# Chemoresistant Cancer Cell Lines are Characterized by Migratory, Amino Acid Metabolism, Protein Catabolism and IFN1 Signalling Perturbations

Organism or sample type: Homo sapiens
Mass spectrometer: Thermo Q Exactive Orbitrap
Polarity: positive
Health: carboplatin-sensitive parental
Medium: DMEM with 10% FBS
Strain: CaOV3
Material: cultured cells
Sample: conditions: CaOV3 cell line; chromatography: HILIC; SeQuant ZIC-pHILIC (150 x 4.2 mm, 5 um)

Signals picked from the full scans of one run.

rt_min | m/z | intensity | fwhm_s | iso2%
14.18 | 177.0695 | 4.0e6 | 14 | -
14.18 | 148.0428 | 2.4e6 | 11 | -
14.18 | 749.0109 | 1.2e6 | 6 | -
14.18 | 1108.9322 | 1.1e6 | 9 | -
14.19 | 306.0618 | 5.3e6 | 17 | -
14.19 | 235.0807 | 3.3e6 | 15 | -
14.19 | 794.9844 | 2.4e6 | 15 | -
14.19 | 412.0870 | 2.3e6 | 15 | -
14.19 | 309.0813 | 1.8e6 | 9 | -
14.19 | 335.0951 | 1.7e6 | 12 | -
14.19 | 415.0671 | 1.7e6 | 14 | -
14.19 | 414.0873 | 1.5e6 | 15 | -
14.19 | 453.0764 | 1.2e6 | 11 | -
14.19 | 695.8506 | 1.2e6 | 20 | -
14.19 | 243.0952 | 1.2e6 | 12 | -
14.21 | 862.8104 | 3.6e6 | 31 | -
14.21 | 738.8108 | 3.0e6 | 27 | -
14.21 | 251.1238 | 2.4e6 | 11 | -
14.21 | 130.9580 | 2.3e6 | 40 | -
14.21 | 152.9486 | 2.3e6 | 22 | -
14.21 | 435.0657 | 2.1e6 | 15 | -
14.21 | 352.2534 | 1.6e6 | 30 | -
14.21 | 128.9682 | 1.6e6 | 27 | -
14.21 | 747.8294 | 1.6e6 | 12 | -
14.21 | 319.9034 | 1.3e6 | 23 | -
14.21 | 1046.9303 | 1.3e6 | 13 | -
14.21 | 831.8114 | 1.0e6 | 8 | -
14.22 | 968.7735 | 2.8e6 | 28 | -
14.22 | 390.1052 | 2.6e6 | 17 | -
14.22 | 128.9637 | 2.2e6 | 19 | -
14.22 | 1074.7394 | 1.6e6 | 5 | -
14.22 | 801.8122 | 1.3e6 | 16 | -
14.22 | 587.0029 | 9.9e5 | 6 | -
14.22 | 687.0124 | 9.8e5 | 9 | -
14.24 | 1114.7578 | 3.0e6 | 14 | -
14.24 | 217.1296 | 2.7e6 | 13 | -
14.24 | 822.7922 | 2.4e6 | 31 | -
14.24 | 842.8005 | 9.6e5 | 6 | -
14.25 | 884.7938 | 4.9e6 | 28 | -
14.25 | 395.2151 | 3.6e6 | 25 | -
